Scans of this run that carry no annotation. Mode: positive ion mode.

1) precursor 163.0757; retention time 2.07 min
163.076,10000
105.032,903

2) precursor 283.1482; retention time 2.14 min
283.145,10000
281.133,1420
121.066,1356
157.121,1037
247.249,1037
265.148,973
265.108,925
113.124,861
237.106,861
265.265,829
185.118,814
265.213,798
266.254,798
221.037,781
195.178,750
229.111,702
243.059,670
247.208,622
235.000,606
245.170,606
221.156,590
165.070,558
261.067,542
154.136,526
168.080,510
249.154,463
189.086,431
268.899,271

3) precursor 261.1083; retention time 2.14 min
225.101,10000
143.090,9843
168.087,9843
181.082,8767
196.096,8459
242.108,8459
214.926,8307
164.118,8156
248.038,8156

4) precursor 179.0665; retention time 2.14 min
168.032,10000
149.042,9049
163.075,4921

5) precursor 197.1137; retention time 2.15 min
197.116,10000
181.085,2174
151.037,848
181.019,762
125.022,750
179.073,688
151.074,676
161.099,663
105.018,627
95.045,614
139.080,614
137.024,553
125.059,528
137.058,516
163.055,197

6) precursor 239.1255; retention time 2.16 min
239.124,10000
163.070,2954
221.120,2310
105.031,2280
109.109,2222
99.031,1989
117.090,1696
218.972,1637
175.101,1578
95.095,1433
179.003,1316
180.106,1199
164.055,848

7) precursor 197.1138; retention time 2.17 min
197.113,10000
125.062,1525
151.037,1068
181.087,1016
179.884,476
126.060,463
137.057,444
150.999,418
135.068,412
163.050,405
180.139,379
105.026,373
152.054,341
179.069,322
180.102,315
171.071,309
195.068,309
180.043,302
173.023,270
95.057,264
157.090,264
131.969,251
136.146,231
165.048,231
179.109,219
182.055,212
181.056,174
97.025,77

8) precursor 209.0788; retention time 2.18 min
149.066,10000
194.064,8330
105.038,6150
179.071,5639

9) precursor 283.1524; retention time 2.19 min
283.155,10000
281.127,1981
265.238,1962
157.165,1390
167.057,1353
161.061,1315
175.073,1295
112.121,1257
265.145,1238
105.041,1162
219.104,1162
97.044,1143
240.158,1105
247.218,972
249.187,972
149.125,952
261.067,933
217.058,800
248.242,781
230.997,762
249.084,762
265.091,762
264.099,705
195.184,685
109.074,667
163.069,667
262.072,495
185.069,457

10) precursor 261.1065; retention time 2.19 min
261.106,10000
163.118,1494
243.127,1453
227.094,1390
246.146,1390
151.115,1038
189.108,1038
225.146,1017
183.028,955
221.038,955
238.056,830
259.245,809
245.141,768
209.104,498

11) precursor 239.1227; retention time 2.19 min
163.069,10000
221.104,7039
175.108,4238
151.084,4000
205.155,4000
121.069,3599
197.113,3360
221.036,3040
105.039,2560

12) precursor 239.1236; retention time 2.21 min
239.120,10000
163.081,4092
221.115,3031
95.089,2160
124.064,2083
215.038,2046
203.012,1932
149.052,1893
163.050,1629
219.007,1553
210.147,1402
161.102,1326
203.076,1250
99.098,606

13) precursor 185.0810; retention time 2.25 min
153.050,10000
125.062,6885
170.059,4699
154.034,4591
166.086,4263
169.076,3935
129.107,3443
160.978,3279
85.064,3225
111.043,2897
173.936,2733
183.107,2624
155.034,1803

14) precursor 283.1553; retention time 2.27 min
283.153,10000
163.139,2321
95.052,1698
281.119,1555
266.138,1531
97.102,1339
248.252,1268
197.080,1196
177.150,1172
249.043,1148
152.153,1100
247.160,1100
267.062,1100
171.102,1077
265.245,1077
117.057,981
125.101,909
265.140,885
143.110,861
209.075,814
281.150,789
247.095,646
153.052,407
237.260,287

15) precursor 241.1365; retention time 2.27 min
223.133,10000
149.098,4077
99.042,3822
114.128,3629
145.074,3629
183.104,3629
223.093,3629
193.118,3568
205.133,3439
98.102,3313
207.140,3184
206.886,3058
239.111,2867
121.103,2548
165.092,2548
181.045,2484
115.030,1911
201.032,1083

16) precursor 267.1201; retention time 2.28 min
267.121,10000
251.217,1383
265.259,1245
249.075,1221
198.118,1198
149.027,1129
249.031,1106
205.121,1037
195.006,714
249.143,668
161.129,645
251.120,553
148.069,438
261.090,415

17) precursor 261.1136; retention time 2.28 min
261.117,10000
159.095,1373
221.115,1373
252.997,1373
99.050,1245
242.086,1227
243.100,1080
109.067,1062
143.092,879
194.086,879
220.998,879
209.118,861
225.116,641
245.057,623
244.037,568

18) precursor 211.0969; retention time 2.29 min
149.060,10000
211.093,9365
149.040,3499
91.062,3181
105.035,3074
169.125,2969
105.018,2438
170.134,2191
151.117,2120
119.054,2085
194.115,2050
95.052,2014
176.074,1979
151.065,1943
153.083,1696
133.093,1591
175.077,1201
193.094,1201
192.957,1131

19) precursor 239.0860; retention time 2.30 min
239.088,10000
163.074,6093
141.088,3800
181.081,3116
223.130,2363
179.081,1986
168.003,1951
135.070,1747
137.058,1678
181.047,1541
221.056,1233
97.065,1199
105.034,1164
192.128,959
152.085,788
85.074,411

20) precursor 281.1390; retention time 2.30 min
245.166,10000
213.095,9844
185.027,9689
233.993,9378
207.088,8906
111.104,8750
163.081,8283
265.144,8283
178.068,7817
95.086,7500
263.208,7033
237.961,6094
265.107,5939
235.096,5625
263.089,5625
167.035,4689
213.179,4219
264.984,3908
245.217,2969

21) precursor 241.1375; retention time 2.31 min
241.140,10000
223.135,1013
225.122,954
107.082,924
167.110,880
237.102,805
195.124,745
181.041,626
165.043,596
187.055,596
177.114,507
183.108,403

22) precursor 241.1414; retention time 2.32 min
241.138,10000
235.048,1087
223.128,936
109.059,923
195.105,923
238.089,784
99.040,733
224.138,670
196.993,569
183.057,544
222.115,544
173.101,531
181.072,531
183.105,531
225.147,506
185.125,493
239.077,493
204.919,480
162.101,228
190.946,228
224.206,228
228.041,228

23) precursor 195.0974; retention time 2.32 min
195.094,10000
91.055,1252
107.048,1025
115.058,410
167.068,364

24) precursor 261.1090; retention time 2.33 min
261.105,10000
201.189,1223
181.036,1190
245.139,988
207.151,921
227.135,905
207.130,888
226.098,787
245.107,754
222.072,737
245.047,720
185.007,637
227.085,503
201.114,352

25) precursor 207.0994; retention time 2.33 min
207.096,10000
189.133,2343
172.105,1537
163.147,1511
83.050,1360
177.053,1284
167.106,1158
150.079,806
161.099,504

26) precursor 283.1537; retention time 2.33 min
99.046,10000
149.143,9087
97.092,8957
143.103,8957
125.062,8442
217.071,8442
247.104,8442
267.161,8442
265.160,8181
281.112,7790
271.103,7660
157.111,7145
248.189,7145
266.992,7145
266.107,7011
167.069,6881
180.065,6881
193.114,6881
209.118,6754
266.259,6754
163.153,6362
173.049,6362
112.122,6102
247.220,6102
247.249,6102
105.036,5844
161.090,5844
246.110,5844

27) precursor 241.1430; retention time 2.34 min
241.139,10000
207.055,1121
223.094,1121
133.102,900
118.100,841
183.086,795
97.068,677
143.072,666
151.065,666
189.091,654
149.051,608
164.081,608
205.094,584
206.941,584
223.130,584
167.089,573
224.160,537
207.028,526
224.126,491
177.101,432
165.143,409
207.133,409
95.088,385
167.109,350
208.062,269

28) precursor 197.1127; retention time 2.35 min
197.110,10000
99.045,1984
105.041,1791
168.075,1736
179.106,1681
181.085,1488
181.039,1267
163.075,937

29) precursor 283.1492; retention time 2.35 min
283.153,10000
265.145,2463
281.138,2362
151.056,1305
167.043,1058
99.039,1029
83.043,986
249.140,986
265.263,942
266.261,898
97.086,840
210.101,840
83.027,826
267.145,826
135.110,812
265.092,797
99.079,782
149.128,782
259.049,782
165.129,768
183.133,768
241.013,768
268.163,768
111.040,754
217.127,754
95.082,739
171.122,724
247.143,710

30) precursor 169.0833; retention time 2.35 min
169.083,10000
123.084,3438
95.088,2905
151.074,2844
141.093,2720
123.068,2406
127.075,1594
152.079,1438

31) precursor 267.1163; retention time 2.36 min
249.120,10000
243.053,7352
250.117,7061
121.104,6765
205.126,6570
127.109,5787
251.122,5491
122.064,5000
159.091,4117
248.231,4117
233.153,3824
163.113,3531
231.170,3433
265.141,3433
249.083,3332
265.049,3235
262.325,3137
265.243,2844

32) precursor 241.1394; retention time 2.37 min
241.135,10000
183.217,856
109.094,778
153.092,778
137.057,701
211.087,687
225.071,635
225.125,610
177.108,597
209.033,597
179.107,571
224.118,571
223.053,545
135.073,532
111.081,519
181.112,506
205.084,506
226.763,467
207.139,454
223.121,428
238.913,337

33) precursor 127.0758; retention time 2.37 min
109.098,10000
127.078,9529
81.073,5016
109.070,4327
107.084,2539
109.040,2100
110.104,1442
97.987,1411
84.961,376

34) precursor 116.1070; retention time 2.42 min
116.108,10000
93.041,1398
75.026,842
88.069,842
99.087,690
97.064,657

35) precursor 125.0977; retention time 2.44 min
125.096,10000
107.085,3313
84.962,2117
83.077,1104

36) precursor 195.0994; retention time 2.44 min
137.090,10000
191.022,6611
101.065,2741

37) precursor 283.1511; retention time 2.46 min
283.154,10000
265.139,1324
281.126,415
267.130,251
261.078,219
149.127,188
187.098,186
89.058,172
266.152,172
167.073,164
161.046,158
235.081,158
115.078,156
165.074,153
181.118,147
265.231,145
247.237,142
265.266,142
107.072,139
203.087,139
248.154,139
266.265,137
219.120,123
215.026,117
205.118,115
261.993,115
281.258,115
264.237,112

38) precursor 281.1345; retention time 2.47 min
281.136,10000
265.139,2322
109.066,591
210.195,494
116.042,453
279.013,453
197.050,439
199.171,398
237.083,398
165.079,385
196.081,385
95.085,371
217.104,364
123.082,350
257.077,337
279.109,330
93.104,323
187.076,323
111.105,316
215.114,302
223.129,295
163.096,282
177.080,282
151.083,275
95.055,268
195.174,268
204.050,268
247.237,268

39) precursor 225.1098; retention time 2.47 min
225.109,10000
121.101,963
207.122,881
207.138,831
143.109,760
189.119,760
99.047,679
153.090,669
123.087,638
209.128,638
161.123,577
163.113,567
107.083,537
197.034,517
183.065,497
207.067,486
173.132,425
171.070,415
179.043,405
209.094,294
107.128,233

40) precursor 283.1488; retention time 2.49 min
265.132,10000
266.141,4314
281.137,2635
265.267,2402
207.099,2067
247.118,1938
253.110,1782
265.242,1653
267.157,1576
124.122,1524
182.090,1421
281.102,1421
171.142,1395
168.145,1343
150.138,1318
209.111,1292
177.037,1266
181.154,1266
257.068,1266
179.161,1240
263.837,1240
166.057,1137
177.161,1137
215.046,1137
248.106,1060
137.127,1034
234.077,982
217.113,878

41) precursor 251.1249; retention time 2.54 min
251.128,10000
165.100,818
193.109,806
233.130,713
227.965,689
103.068,666
155.079,619
204.110,573
235.147,573
191.190,561
221.023,491
247.032,491
245.022,467
150.945,456
203.076,456
215.020,444
184.025,409
219.015,350
209.111,327

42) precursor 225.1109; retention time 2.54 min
225.110,10000
109.064,963
147.122,761
181.127,761
207.136,761
125.101,693
137.092,588
167.103,578
149.090,549
85.065,530
205.017,511
119.063,491
196.065,453
166.058,424
209.058,395
207.058,385
207.094,385
183.107,376
158.967,308
209.193,251
207.937,193

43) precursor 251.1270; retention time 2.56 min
251.123,10000
159.090,641
155.052,622
233.104,593
163.076,544
183.093,544
226.938,496
131.075,467
227.031,457
235.089,428
133.071,369
105.035,350
140.026,311
205.047,311
245.010,311
175.118,214
229.135,194
212.061,185

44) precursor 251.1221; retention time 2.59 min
251.125,10000
110.076,1379
198.104,1133
215.104,1100
117.077,1035
214.095,1035
175.099,1002
151.151,969
85.067,952
137.060,952
233.194,854
112.081,821
208.103,821
183.104,739
157.104,706
176.103,673
174.100,624
233.161,624
155.113,591
188.089,575
216.125,558
247.099,443

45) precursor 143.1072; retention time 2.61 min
125.097,10000
143.103,7344
83.053,3076
103.072,3000
105.036,2961
97.091,2808
121.968,2654
125.049,2539
126.104,2539
97.947,1346
98.101,1307

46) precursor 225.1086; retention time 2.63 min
225.112,10000
127.114,756
99.049,735
209.139,735
207.134,724
97.065,704
97.093,693
217.158,672
209.161,651
161.083,599
115.077,567
210.122,546
99.022,536
174.126,536
163.040,525
129.092,483
191.072,431
155.094,420
127.082,399
185.125,336
121.025,189
209.106,137

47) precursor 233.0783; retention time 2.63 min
233.079,10000
97.103,281
155.106,281
143.072,254
188.150,254
101.063,248
173.095,232
125.092,226
217.151,182
215.017,160
155.038,143
145.163,138
216.146,138
184.921,88

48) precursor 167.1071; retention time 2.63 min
149.095,10000
84.951,7504
95.057,7038
162.013,6577
85.066,6205
123.120,5743
123.048,4816
150.098,4632
139.042,4167

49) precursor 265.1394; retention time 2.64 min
265.139,10000
207.095,1318
249.072,848
249.126,654
123.117,645
231.117,599
208.080,553
161.135,535
229.122,516
249.148,516
197.015,498
213.019,470
245.113,406
247.133,258
149.835,249
191.072,193

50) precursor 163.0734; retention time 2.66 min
163.076,10000
105.035,1313
120.080,612
85.021,403
117.075,328
102.892,127

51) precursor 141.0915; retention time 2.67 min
141.089,10000
95.086,2372
123.076,2094
125.100,1395
98.068,1209
113.960,961
122.061,682

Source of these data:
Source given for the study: environmental samples
Instrument: maXis
Sample: material: soil swab near human cadaver; method: reverse phase C18, positive ESI, maXis II; treatment: cadaver decomposition; setting: semi-arid steppe facility
Dataset: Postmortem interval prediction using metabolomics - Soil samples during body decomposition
